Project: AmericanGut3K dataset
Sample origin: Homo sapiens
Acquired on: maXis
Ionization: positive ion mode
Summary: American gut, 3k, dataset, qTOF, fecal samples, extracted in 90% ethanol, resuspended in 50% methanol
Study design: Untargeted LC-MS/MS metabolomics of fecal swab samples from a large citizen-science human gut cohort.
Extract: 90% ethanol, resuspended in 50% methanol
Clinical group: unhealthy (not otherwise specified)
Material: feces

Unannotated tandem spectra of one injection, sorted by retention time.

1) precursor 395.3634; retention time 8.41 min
393.301 | 100%; 109.099 | 13%; 107.084 | 5%; 81.069 | 3%; 175.145 | 3%; 113.136 | 3%; 234.229 | 3%; 137.136 | 3%; 293.684 | 3%; 146.102 | 3%; 364.990 | 3%; 393.444 | 2%; 95.086 | 2%; 161.132 | 2%; 228.204 | 2%

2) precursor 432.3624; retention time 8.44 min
98.984 | 100%; 191.106 | 33%; 432.360 | 16%; 414.356 | 8%; 203.109 | 8%; 267.093 | 8%; 123.114 | 6%; 140.179 | 6%; 192.103 | 5%; 116.992 | 5%; 325.300 | 4%; 164.080 | 4%; 190.097 | 4%; 108.965 | 4%; 196.001 | 4%; 177.089 | 3%; 178.972 | 3%; 109.098 | 3%; 90.060 | 3%; 213.005 | 3%; 217.125 | 3%; 184.888 | 3%; 137.097 | 3%; 198.009 | 3%; 229.005 | 3%; 283.259 | 3%; 80.971 | 3%; 180.976 | 3%

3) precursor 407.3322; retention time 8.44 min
98.983 | 100%; 407.328 | 32%; 405.312 | 29%; 123.115 | 11%; 215.143 | 10%; 293.180 | 10%; 271.243 | 9%; 262.031 | 8%; 109.099 | 8%; 193.195 | 8%; 151.146 | 7%; 190.172 | 7%; 405.246 | 7%; 342.312 | 7%; 404.115 | 7%; 107.067 | 7%; 201.156 | 7%; 405.144 | 7%; 255.231 | 6%; 159.078 | 6%; 83.085 | 5%; 138.066 | 5%; 202.103 | 5%

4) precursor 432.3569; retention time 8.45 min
98.983 | 100%; 191.107 | 37%; 432.359 | 36%; 109.102 | 19%; 189.089 | 15%; 192.107 | 13%; 203.105 | 8%; 98.958 | 7%; 164.079 | 7%; 150.069 | 6%; 430.380 | 5%; 137.065 | 5%; 262.057 | 5%; 253.199 | 5%; 271.254 | 5%; 167.036 | 5%; 285.235 | 5%; 91.054 | 5%; 137.128 | 5%; 359.216 | 5%; 430.317 | 5%; 141.050 | 4%; 430.434 | 4%; 112.119 | 4%; 174.138 | 4%; 198.021 | 4%; 291.185 | 4%; 85.102 | 4%

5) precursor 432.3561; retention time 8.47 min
98.983 | 100%; 191.103 | 24%; 432.360 | 24%; 116.998 | 10%; 430.322 | 10%; 189.086 | 10%; 167.066 | 9%; 197.011 | 8%; 153.085 | 7%; 110.100 | 7%; 267.084 | 7%; 198.984 | 7%; 430.289 | 6%; 127.112 | 6%; 149.060 | 6%; 213.005 | 6%; 135.117 | 6%; 189.165 | 6%; 414.251 | 6%; 152.083 | 6%; 109.096 | 5%; 165.980 | 5%; 177.109 | 5%; 190.093 | 5%; 164.081 | 5%; 327.206 | 5%; 165.091 | 5%; 326.321 | 5%

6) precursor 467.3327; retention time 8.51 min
467.335 | 100%; 98.984 | 13%; 341.282 | 5%; 126.025 | 5%; 465.348 | 4%; 177.110 | 4%; 117.093 | 4%; 178.137 | 4%; 184.120 | 4%; 324.284 | 4%; 465.177 | 4%; 149.130 | 3%; 199.148 | 3%; 221.133 | 3%; 169.047 | 3%; 367.256 | 3%; 300.057 | 3%; 411.355 | 3%; 430.159 | 3%; 370.203 | 3%; 99.078 | 3%; 121.096 | 3%; 276.126 | 3%; 464.271 | 3%; 242.275 | 3%; 278.286 | 3%; 290.117 | 3%; 329.319 | 3%

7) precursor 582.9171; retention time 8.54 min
311.291 | 100%; 581.390 | 31%; 312.296 | 27%; 345.351 | 25%; 465.399 | 16%; 173.155 | 16%; 580.474 | 15%; 95.085 | 14%; 111.111 | 12%; 579.412 | 12%; 175.128 | 12%; 283.266 | 12%; 580.893 | 12%; 156.096 | 11%; 471.094 | 11%; 558.014 | 11%; 87.056 | 10%; 388.278 | 9%; 100.962 | 9%; 215.124 | 9%; 221.235 | 9%; 581.258 | 9%; 185.076 | 9%; 286.213 | 9%; 202.105 | 8%; 232.203 | 8%; 580.049 | 8%; 401.398 | 8%

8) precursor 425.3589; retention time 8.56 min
425.360 | 100%; 109.100 | 6%; 86.095 | 5%; 81.068 | 5%; 341.229 | 4%; 76.039 | 4%; 215.085 | 4%; 299.892 | 4%; 393.378 | 3%; 87.041 | 3%; 270.204 | 3%; 260.819 | 3%; 229.121 | 3%; 379.338 | 3%; 405.353 | 3%; 423.372 | 2%; 97.101 | 2%; 245.151 | 2%; 312.305 | 2%

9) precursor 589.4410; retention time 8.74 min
117.090 | 100%; 175.133 | 54%; 173.153 | 44%; 233.175 | 30%; 310.314 | 20%; 115.111 | 19%; 349.248 | 10%; 291.213 | 10%; 339.324 | 10%; 586.061 | 10%; 137.103 | 9%; 115.071 | 9%; 124.006 | 9%; 334.240 | 9%; 99.082 | 8%; 118.094 | 8%; 416.318 | 8%; 308.225 | 8%; 157.123 | 8%; 371.148 | 8%; 586.443 | 7%; 232.196 | 7%; 133.088 | 7%; 135.096 | 6%; 286.211 | 6%; 123.117 | 6%; 306.049 | 6%; 116.109 | 6%

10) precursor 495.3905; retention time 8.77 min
98.983 | 100%; 267.171 | 16%; 435.358 | 15%; 116.993 | 5%; 249.261 | 4%; 263.257 | 4%; 457.344 | 4%; 435.679 | 4%; 267.135 | 3%; 436.360 | 3%; 435.311 | 3%; 493.415 | 3%; 493.389 | 3%; 493.876 | 3%; 83.077 | 3%; 100.993 | 3%; 113.128 | 3%; 267.092 | 3%; 435.252 | 3%; 158.940 | 3%; 212.163 | 2%; 454.382 | 2%; 175.148 | 2%; 328.812 | 2%; 453.321 | 2%; 458.331 | 2%; 268.174 | 2%; 437.347 | 2%

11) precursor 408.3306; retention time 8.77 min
98.983 | 100%; 147.088 | 9%; 164.063 | 7%; 349.342 | 7%; 124.089 | 7%; 406.322 | 7%; 179.178 | 6%; 99.111 | 6%; 123.116 | 6%; 159.083 | 6%; 162.136 | 6%; 173.095 | 6%; 201.154 | 6%; 141.058 | 5%; 279.178 | 5%; 226.060 | 5%; 137.041 | 5%; 141.089 | 5%; 406.252 | 5%; 144.093 | 4%; 119.079 | 4%; 176.061 | 4%; 260.242 | 4%; 273.268 | 4%; 388.067 | 4%; 136.114 | 4%; 157.125 | 4%; 163.149 | 4%

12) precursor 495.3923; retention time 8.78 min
98.984 | 100%; 435.360 | 34%; 267.172 | 16%; 268.173 | 6%; 436.367 | 5%; 156.988 | 4%; 233.223 | 4%; 493.227 | 4%; 457.336 | 3%; 85.099 | 3%; 473.372 | 3%; 377.379 | 3%; 80.971 | 3%; 153.003 | 3%; 285.194 | 3%; 87.042 | 3%; 183.120 | 3%; 184.199 | 3%; 121.063 | 3%; 254.189 | 3%; 161.132 | 3%; 179.091 | 3%; 391.187 | 3%; 381.201 | 2%; 116.977 | 2%; 184.098 | 2%; 204.040 | 2%; 265.150 | 2%

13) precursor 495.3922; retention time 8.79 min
98.983 | 100%; 267.170 | 20%; 435.359 | 18%; 457.337 | 6%; 493.380 | 5%; 268.171 | 4%; 87.044 | 3%; 133.086 | 3%; 425.141 | 3%; 272.316 | 2%; 411.093 | 2%; 156.989 | 2%; 169.101 | 2%; 234.230 | 2%; 436.371 | 2%

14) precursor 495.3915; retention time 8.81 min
98.983 | 100%; 267.174 | 23%; 435.358 | 17%; 436.362 | 10%; 116.992 | 7%; 85.098 | 4%; 457.350 | 3%; 437.363 | 2%; 153.007 | 2%; 154.051 | 2%; 133.091 | 2%

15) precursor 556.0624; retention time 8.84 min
124.085 | 100%; 123.090 | 19%; 554.426 | 19%; 291.217 | 15%; 553.338 | 13%; 186.124 | 12%; 175.133 | 12%; 205.901 | 11%; 553.424 | 11%; 123.121 | 11%; 215.133 | 10%; 117.089 | 9%; 553.513 | 9%; 244.164 | 9%; 261.210 | 9%; 286.216 | 8%; 319.203 | 8%; 534.466 | 8%; 203.159 | 8%; 303.061 | 8%; 201.153 | 8%; 204.151 | 8%; 176.135 | 7%; 99.086 | 7%; 303.312 | 7%; 328.204 | 7%; 374.095 | 7%; 381.342 | 7%

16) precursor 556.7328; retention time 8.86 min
124.086 | 100%; 117.090 | 39%; 175.133 | 34%; 215.146 | 19%; 233.177 | 16%; 554.428 | 16%; 125.087 | 11%; 186.124 | 10%; 435.363 | 10%; 435.769 | 9%; 426.314 | 9%; 133.087 | 8%; 115.075 | 8%; 81.029 | 7%; 445.253 | 7%; 331.206 | 7%; 373.377 | 7%; 146.110 | 6%; 203.124 | 6%; 118.092 | 5%; 96.086 | 5%; 105.067 | 5%; 158.109 | 5%; 390.248 | 5%; 98.977 | 5%; 195.146 | 5%; 379.364 | 5%; 342.245 | 5%

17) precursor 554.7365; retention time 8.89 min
117.089 | 100%; 124.085 | 70%; 233.171 | 46%; 175.132 | 42%; 244.163 | 21%; 215.141 | 20%; 389.248 | 17%; 186.123 | 16%; 124.066 | 15%; 137.108 | 14%; 87.042 | 14%; 204.153 | 14%; 191.183 | 13%; 538.477 | 12%; 256.158 | 12%; 349.254 | 11%; 98.986 | 11%; 176.133 | 11%; 165.168 | 11%; 371.099 | 10%; 552.512 | 10%; 123.075 | 10%; 281.290 | 10%; 535.582 | 10%; 125.089 | 9%; 157.081 | 9%; 227.123 | 9%; 361.305 | 9%

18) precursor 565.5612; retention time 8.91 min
310.311 | 100%; 282.280 | 65%; 565.564 | 59%; 283.284 | 26%; 186.122 | 22%; 309.323 | 16%; 563.414 | 13%; 264.260 | 11%; 327.344 | 11%; 77.061 | 11%; 311.316 | 11%; 157.102 | 10%; 562.341 | 10%; 313.207 | 9%; 274.813 | 9%; 547.528 | 9%; 287.193 | 9%; 131.080 | 8%; 495.314 | 8%; 300.307 | 8%; 400.268 | 8%; 133.097 | 7%; 235.175 | 7%; 99.117 | 7%; 247.830 | 7%; 438.298 | 7%; 262.251 | 6%; 113.133 | 6%

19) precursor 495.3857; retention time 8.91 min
98.984 | 100%; 435.358 | 14%; 267.169 | 11%; 436.361 | 9%; 116.994 | 7%; 457.342 | 4%; 155.022 | 3%; 493.224 | 3%; 100.992 | 3%; 337.356 | 3%; 418.446 | 2%; 87.044 | 2%; 437.366 | 2%; 257.020 | 2%; 355.211 | 2%; 493.475 | 2%

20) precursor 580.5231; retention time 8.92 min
264.264 | 100%; 562.520 | 73%; 563.521 | 60%; 265.277 | 43%; 339.323 | 41%; 553.409 | 34%; 578.505 | 33%; 283.280 | 30%; 535.532 | 29%; 578.458 | 29%; 221.159 | 28%; 560.479 | 27%; 83.088 | 27%; 315.233 | 25%; 175.124 | 23%; 193.154 | 23%; 132.103 | 22%; 227.118 | 22%; 229.128 | 22%; 233.171 | 22%; 254.193 | 22%; 157.123 | 21%; 178.109 | 21%; 519.407 | 21%; 165.162 | 20%; 293.215 | 20%; 442.371 | 20%; 217.141 | 20%

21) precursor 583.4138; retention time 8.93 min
583.420 | 100%; 264.268 | 32%; 562.515 | 22%; 563.513 | 14%; 393.969 | 13%; 282.272 | 11%; 117.090 | 10%; 580.534 | 10%; 303.158 | 8%; 285.295 | 8%; 288.154 | 8%; 293.044 | 8%; 138.107 | 7%; 405.394 | 7%; 109.096 | 7%; 310.307 | 7%; 102.069 | 6%; 105.943 | 6%; 281.268 | 6%; 283.963 | 6%; 469.383 | 6%; 580.339 | 6%; 255.163 | 6%; 475.982 | 6%; 563.208 | 6%; 509.392 | 6%; 567.309 | 6%; 209.132 | 5%

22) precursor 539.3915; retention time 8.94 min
282.277 | 100%; 539.388 | 92%; 537.534 | 26%; 236.235 | 22%; 95.084 | 18%; 522.488 | 18%; 299.307 | 16%; 133.094 | 13%; 536.468 | 11%; 254.236 | 11%; 87.042 | 11%; 281.292 | 11%; 238.257 | 10%; 421.238 | 10%; 263.175 | 9%; 214.981 | 9%; 226.122 | 9%; 365.164 | 9%; 111.121 | 8%; 184.930 | 8%; 102.074 | 8%; 279.287 | 8%; 537.380 | 8%; 200.911 | 8%; 310.083 | 8%; 157.121 | 7%; 194.999 | 7%; 236.151 | 7%

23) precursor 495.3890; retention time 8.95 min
98.983 | 100%; 435.362 | 27%; 267.173 | 12%; 116.994 | 8%; 87.044 | 5%; 436.364 | 4%; 457.336 | 4%; 437.355 | 3%; 285.185 | 3%; 268.173 | 3%; 409.354 | 2%; 120.964 | 2%; 435.306 | 2%; 225.223 | 2%; 269.136 | 2%; 95.083 | 2%; 257.008 | 2%; 85.097 | 2%; 476.452 | 2%

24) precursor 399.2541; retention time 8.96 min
299.159 | 100%; 399.250 | 99%; 199.071 | 59%; 397.344 | 24%; 101.096 | 18%; 98.983 | 18%; 143.008 | 17%; 200.073 | 9%; 397.285 | 8%; 127.109 | 8%; 151.136 | 7%; 239.154 | 7%; 213.090 | 6%; 83.084 | 6%; 225.086 | 6%; 143.032 | 5%; 97.102 | 5%; 279.240 | 5%; 300.154 | 5%; 381.352 | 5%; 161.097 | 5%; 231.180 | 5%; 285.218 | 5%; 380.959 | 5%; 379.316 | 4%; 383.256 | 4%; 199.155 | 4%

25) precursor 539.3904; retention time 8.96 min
539.392 | 100%; 282.280 | 71%; 537.533 | 34%; 264.269 | 26%; 299.301 | 23%; 281.293 | 20%; 537.410 | 19%; 87.047 | 17%; 225.040 | 13%; 371.099 | 12%; 537.247 | 12%; 523.486 | 11%; 102.122 | 11%; 236.234 | 10%; 260.203 | 10%; 199.905 | 10%; 314.279 | 10%; 360.371 | 9%; 329.293 | 9%; 264.236 | 8%; 495.354 | 8%; 229.218 | 8%; 250.255 | 8%; 277.193 | 8%; 261.166 | 7%; 365.138 | 7%; 177.113 | 7%; 223.062 | 7%

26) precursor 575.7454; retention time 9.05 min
117.089 | 100%; 186.122 | 56%; 175.134 | 45%; 215.144 | 30%; 233.172 | 22%; 291.214 | 20%; 157.116 | 19%; 81.028 | 18%; 146.112 | 18%; 273.184 | 17%; 169.105 | 14%; 234.180 | 13%; 244.162 | 13%; 425.356 | 13%; 221.139 | 11%; 339.328 | 11%; 487.351 | 10%; 168.093 | 10%; 283.277 | 10%; 320.244 | 10%; 489.333 | 10%; 311.215 | 9%; 225.168 | 9%; 573.377 | 9%; 205.193 | 9%; 351.294 | 9%; 151.148 | 9%; 177.136 | 9%

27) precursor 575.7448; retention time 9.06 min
117.090 | 100%; 175.132 | 63%; 233.174 | 51%; 291.216 | 28%; 573.368 | 27%; 81.030 | 23%; 204.144 | 20%; 231.165 | 20%; 273.156 | 19%; 109.098 | 18%; 149.099 | 17%; 429.286 | 15%; 357.277 | 14%; 360.754 | 14%; 215.145 | 13%; 501.280 | 13%; 485.345 | 12%; 125.093 | 12%; 138.139 | 12%; 244.161 | 12%; 149.132 | 11%; 234.174 | 11%; 240.113 | 11%; 276.062 | 11%; 411.189 | 11%; 371.230 | 11%; 564.416 | 11%; 331.228 | 10%

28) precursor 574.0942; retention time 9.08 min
117.090 | 100%; 186.125 | 41%; 233.175 | 35%; 81.030 | 30%; 175.128 | 25%; 313.196 | 18%; 187.137 | 17%; 571.433 | 16%; 291.209 | 16%; 273.205 | 15%; 282.943 | 14%; 118.093 | 13%; 137.130 | 13%; 447.295 | 13%; 572.036 | 12%; 556.429 | 12%; 215.138 | 11%; 266.295 | 11%; 108.084 | 10%; 204.150 | 10%; 99.073 | 10%; 157.098 | 10%; 361.243 | 10%; 572.426 | 9%; 159.119 | 9%; 371.234 | 9%; 103.074 | 9%; 311.226 | 9%

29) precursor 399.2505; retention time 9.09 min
399.252 | 100%; 299.162 | 88%; 199.073 | 53%; 397.350 | 46%; 101.095 | 30%; 161.101 | 16%; 143.011 | 12%; 132.080 | 10%; 111.115 | 9%; 300.179 | 8%; 301.164 | 8%; 201.117 | 7%; 150.094 | 7%; 173.137 | 7%; 315.273 | 7%; 83.086 | 6%; 224.102 | 6%; 271.240 | 6%; 395.816 | 5%; 146.122 | 5%; 227.004 | 5%; 397.215 | 5%; 273.225 | 5%; 337.144 | 5%; 236.249 | 4%; 381.846 | 4%; 343.178 | 4%

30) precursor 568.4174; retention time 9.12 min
310.310 | 100%; 282.278 | 93%; 565.567 | 86%; 566.570 | 45%; 283.278 | 25%; 299.306 | 24%; 281.294 | 23%; 311.313 | 23%; 309.326 | 21%; 175.134 | 15%; 327.330 | 15%; 233.176 | 8%; 328.337 | 6%; 117.092 | 5%; 146.114 | 5%; 284.283 | 4%; 115.076 | 4%; 312.320 | 4%; 566.501 | 3%; 176.138 | 3%; 204.152 | 3%; 137.105 | 3%; 255.747 | 2%; 104.947 | 2%; 184.122 | 2%

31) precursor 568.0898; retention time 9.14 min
282.278 | 100%; 310.310 | 78%; 565.567 | 67%; 566.567 | 37%; 311.313 | 25%; 299.303 | 19%; 281.294 | 19%; 283.281 | 17%; 327.338 | 16%; 309.326 | 13%; 117.091 | 12%; 233.170 | 5%; 175.132 | 5%; 291.216 | 4%; 137.106 | 4%; 312.312 | 4%; 328.337 | 3%; 108.086 | 3%; 183.119 | 2%; 349.256 | 2%; 204.165 | 2%

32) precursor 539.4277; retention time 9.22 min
539.433 | 100%; 282.282 | 22%; 537.542 | 21%; 283.278 | 16%; 87.043 | 10%; 264.272 | 8%; 299.308 | 7%; 256.264 | 7%; 219.181 | 7%; 523.425 | 6%; 520.505 | 6%; 257.280 | 6%; 436.515 | 5%; 213.067 | 5%; 113.068 | 5%; 249.133 | 5%; 95.089 | 5%; 126.121 | 5%; 205.839 | 5%; 237.092 | 5%; 199.148 | 4%; 327.200 | 4%; 524.517 | 4%; 536.512 | 4%; 537.273 | 4%; 496.383 | 4%; 251.142 | 4%; 537.213 | 4%

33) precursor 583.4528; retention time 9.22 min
583.456 | 100%; 186.124 | 8%; 175.132 | 6%; 233.172 | 6%; 117.086 | 5%; 581.419 | 4%; 149.134 | 3%; 293.176 | 3%; 389.261 | 3%; 209.138 | 3%; 282.285 | 3%; 131.993 | 3%; 287.959 | 3%; 150.111 | 3%; 165.090 | 3%; 581.898 | 2%; 184.171 | 2%; 295.243 | 2%; 213.119 | 2%; 311.297 | 2%; 222.141 | 2%; 315.279 | 2%; 273.185 | 2%; 580.534 | 2%; 357.184 | 2%; 205.156 | 2%; 368.296 | 2%; 401.419 | 2%

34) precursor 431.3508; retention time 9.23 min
98.983 | 100%; 431.353 | 65%; 167.071 | 19%; 429.373 | 14%; 116.993 | 9%; 151.074 | 7%; 429.311 | 4%; 207.102 | 4%; 168.074 | 4%; 193.084 | 4%; 165.089 | 4%; 429.280 | 4%; 165.053 | 3%; 179.070 | 3%; 163.109 | 3%; 221.115 | 2%; 152.079 | 2%; 221.093 | 2%; 202.101 | 2%

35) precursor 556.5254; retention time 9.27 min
124.084 | 100%; 556.526 | 75%; 264.266 | 38%; 554.420 | 32%; 539.507 | 26%; 87.042 | 24%; 538.528 | 19%; 270.278 | 16%; 268.265 | 15%; 289.241 | 14%; 537.500 | 13%; 536.501 | 13%; 125.092 | 12%; 179.172 | 11%; 554.519 | 10%; 435.354 | 10%; 521.500 | 10%; 265.273 | 10%; 319.233 | 9%; 282.277 | 8%; 323.248 | 8%; 261.181 | 8%; 213.201 | 8%; 542.506 | 8%; 268.227 | 7%; 294.277 | 7%; 139.148 | 7%; 98.984 | 7%

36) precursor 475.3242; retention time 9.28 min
98.983 | 100%; 435.359 | 18%; 267.170 | 16%; 116.992 | 7%; 473.343 | 6%; 473.273 | 4%; 436.358 | 4%; 268.177 | 4%; 472.326 | 3%; 431.371 | 3%; 432.359 | 2%

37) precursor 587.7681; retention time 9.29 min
117.089 | 100%; 175.133 | 49%; 146.111 | 46%; 291.214 | 22%; 233.176 | 17%; 233.128 | 15%; 176.139 | 12%; 558.024 | 12%; 586.034 | 12%; 309.227 | 11%; 204.154 | 11%; 338.212 | 10%; 108.084 | 10%; 334.247 | 10%; 178.166 | 9%; 585.414 | 9%; 586.064 | 8%; 86.061 | 8%; 252.719 | 8%; 285.941 | 8%; 122.988 | 7%; 151.087 | 7%; 559.012 | 7%; 349.336 | 7%; 455.992 | 7%; 99.082 | 7%; 123.107 | 7%; 149.131 | 7%

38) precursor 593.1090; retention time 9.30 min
117.090 | 100%; 175.132 | 50%; 310.306 | 31%; 590.487 | 31%; 215.139 | 21%; 327.337 | 20%; 81.029 | 18%; 291.207 | 18%; 575.499 | 16%; 334.239 | 14%; 293.215 | 13%; 310.351 | 12%; 590.417 | 12%; 309.328 | 12%; 233.194 | 12%; 572.465 | 12%; 591.362 | 12%; 165.166 | 11%; 352.250 | 11%; 101.095 | 11%; 135.085 | 11%; 177.110 | 11%; 313.203 | 10%; 173.116 | 10%; 591.408 | 10%; 255.156 | 9%; 437.369 | 9%; 545.382 | 9%

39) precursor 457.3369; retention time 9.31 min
457.341 | 100%; 337.264 | 10%; 455.297 | 10%; 341.203 | 9%; 156.955 | 9%; 178.114 | 8%; 177.074 | 8%; 455.232 | 8%; 137.010 | 7%; 205.098 | 7%; 269.258 | 7%; 118.081 | 6%; 119.080 | 6%; 133.082 | 6%; 188.039 | 6%; 261.246 | 5%; 340.011 | 5%; 455.337 | 5%; 370.237 | 5%; 454.362 | 5%; 123.116 | 5%; 226.074 | 5%; 233.849 | 5%; 414.179 | 5%; 163.053 | 4%; 299.148 | 4%; 228.114 | 4%; 267.210 | 4%

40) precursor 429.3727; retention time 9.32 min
429.374 | 100%; 165.089 | 42%; 427.299 | 23%; 167.071 | 12%; 205.122 | 11%; 149.095 | 9%; 177.091 | 8%; 191.103 | 8%; 427.388 | 6%; 233.151 | 6%; 163.106 | 6%; 163.076 | 5%; 201.127 | 5%; 427.360 | 5%; 81.071 | 4%; 123.113 | 4%; 289.219 | 4%; 402.347 | 4%; 207.101 | 4%; 215.141 | 4%; 204.123 | 3%; 373.320 | 3%; 411.370 | 3%; 219.135 | 3%; 166.091 | 3%; 162.070 | 3%; 279.282 | 3%; 137.096 | 3%

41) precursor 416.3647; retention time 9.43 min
416.363 | 100%; 151.074 | 81%; 191.105 | 18%; 152.079 | 16%; 177.090 | 14%; 150.065 | 6%; 176.082 | 6%; 192.107 | 5%; 137.060 | 4%; 205.125 | 4%; 414.382 | 4%; 119.084 | 3%; 153.081 | 3%; 81.069 | 3%; 135.078 | 3%; 165.085 | 3%; 414.278 | 2%; 122.073 | 2%; 289.231 | 2%; 219.211 | 2%; 138.068 | 2%; 83.086 | 2%; 130.081 | 2%; 166.129 | 2%; 109.099 | 2%; 80.056 | 2%

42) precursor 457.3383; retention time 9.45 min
457.341 | 100%; 289.153 | 8%; 176.947 | 6%; 121.089 | 5%; 409.032 | 5%; 145.100 | 4%; 203.089 | 4%; 205.110 | 4%; 399.369 | 4%; 455.334 | 4%; 175.055 | 4%; 454.329 | 3%; 191.093 | 3%; 327.040 | 3%; 394.351 | 3%; 409.340 | 3%

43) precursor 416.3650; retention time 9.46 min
416.361 | 100%; 151.074 | 77%; 191.104 | 15%; 150.066 | 12%; 205.118 | 10%; 177.091 | 8%; 152.077 | 6%; 119.086 | 5%; 83.087 | 5%; 165.089 | 4%; 414.377 | 4%; 135.117 | 4%; 95.083 | 4%; 414.300 | 3%; 381.294 | 3%; 219.139 | 3%; 234.226 | 3%; 341.283 | 3%; 124.082 | 3%; 163.073 | 2%; 82.072 | 2%; 137.055 | 2%; 192.109 | 2%; 150.097 | 2%; 162.090 | 2%; 164.074 | 2%; 278.282 | 2%; 215.182 | 2%

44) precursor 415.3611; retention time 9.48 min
151.075 | 100%; 191.108 | 32%; 150.066 | 24%; 413.374 | 22%; 123.080 | 12%; 413.286 | 12%; 152.079 | 10%; 205.122 | 9%; 206.128 | 9%; 217.196 | 9%; 397.284 | 8%; 162.097 | 8%; 192.112 | 8%; 80.945 | 7%; 83.085 | 7%; 96.094 | 7%; 133.102 | 7%; 177.087 | 7%; 147.117 | 6%; 149.052 | 6%; 158.077 | 6%; 385.194 | 6%; 124.093 | 6%; 135.078 | 6%; 163.070 | 6%; 175.107 | 6%; 251.176 | 6%; 139.109 | 6%

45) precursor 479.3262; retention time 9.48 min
98.983 | 100%; 479.324 | 29%; 435.355 | 13%; 267.174 | 11%; 116.994 | 9%; 436.362 | 7%; 85.101 | 3%; 100.989 | 3%; 311.137 | 2%; 268.175 | 2%; 477.405 | 2%

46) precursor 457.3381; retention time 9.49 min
457.343 | 100%; 95.080 | 5%; 273.176 | 5%; 454.333 | 5%; 111.117 | 4%; 165.090 | 4%; 188.017 | 4%; 413.366 | 4%; 409.375 | 4%; 453.900 | 3%; 289.148 | 3%; 455.444 | 3%; 187.037 | 3%; 414.388 | 3%; 455.197 | 3%

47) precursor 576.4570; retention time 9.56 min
576.465 | 100%; 574.365 | 27%; 573.385 | 11%; 339.208 | 9%; 324.283 | 7%; 499.872 | 7%; 574.918 | 7%; 516.466 | 6%; 574.229 | 5%; 194.062 | 5%; 338.270 | 5%; 275.168 | 5%; 376.293 | 5%; 517.425 | 5%; 574.525 | 5%; 388.698 | 4%; 469.315 | 4%; 532.064 | 4%; 439.204 | 4%; 519.442 | 4%; 206.134 | 4%; 574.415 | 4%; 389.211 | 4%; 535.289 | 4%; 552.870 | 4%; 561.485 | 4%; 241.980 | 4%; 334.239 | 4%

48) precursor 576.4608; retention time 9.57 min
576.462 | 100%; 573.357 | 47%; 334.235 | 15%; 371.211 | 12%; 457.400 | 9%; 541.503 | 8%; 136.087 | 8%; 571.364 | 7%; 329.145 | 6%; 140.064 | 6%; 518.453 | 6%; 574.045 | 6%; 574.462 | 6%; 111.116 | 6%; 547.680 | 6%; 141.950 | 5%; 176.133 | 5%; 256.186 | 5%; 518.429 | 5%; 528.301 | 5%; 574.402 | 5%; 317.234 | 5%; 393.262 | 5%; 517.411 | 5%; 561.461 | 5%; 559.531 | 5%; 573.483 | 5%; 438.191 | 5%

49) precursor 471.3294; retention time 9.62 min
471.328 | 100%; 86.103 | 9%; 428.316 | 9%; 265.159 | 6%; 425.366 | 6%; 96.090 | 5%; 425.310 | 5%; 285.257 | 5%; 375.362 | 5%; 469.348 | 5%; 191.181 | 4%; 468.357 | 4%

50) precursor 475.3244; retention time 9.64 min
98.983 | 100%; 435.362 | 16%; 473.310 | 13%; 313.269 | 9%; 267.166 | 7%; 116.993 | 7%; 472.322 | 6%; 123.113 | 5%; 139.077 | 5%; 127.038 | 5%; 111.097 | 5%; 436.353 | 4%; 207.213 | 4%; 117.995 | 4%; 199.021 | 4%; 432.376 | 4%; 145.051 | 3%; 85.100 | 3%; 91.036 | 3%; 191.180 | 3%; 431.356 | 3%; 189.071 | 3%; 201.077 | 3%; 199.145 | 3%; 268.168 | 3%; 149.040 | 3%; 239.231 | 2%; 177.163 | 2%

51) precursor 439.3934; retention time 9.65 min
98.984 | 100%; 439.390 | 27%; 100.987 | 13%; 437.377 | 12%; 437.232 | 9%; 109.099 | 7%; 87.044 | 6%; 143.105 | 6%; 329.320 | 6%; 379.179 | 5%; 437.194 | 4%; 268.177 | 4%; 164.147 | 4%; 218.087 | 4%; 299.234 | 4%; 388.679 | 4%; 437.480 | 4%
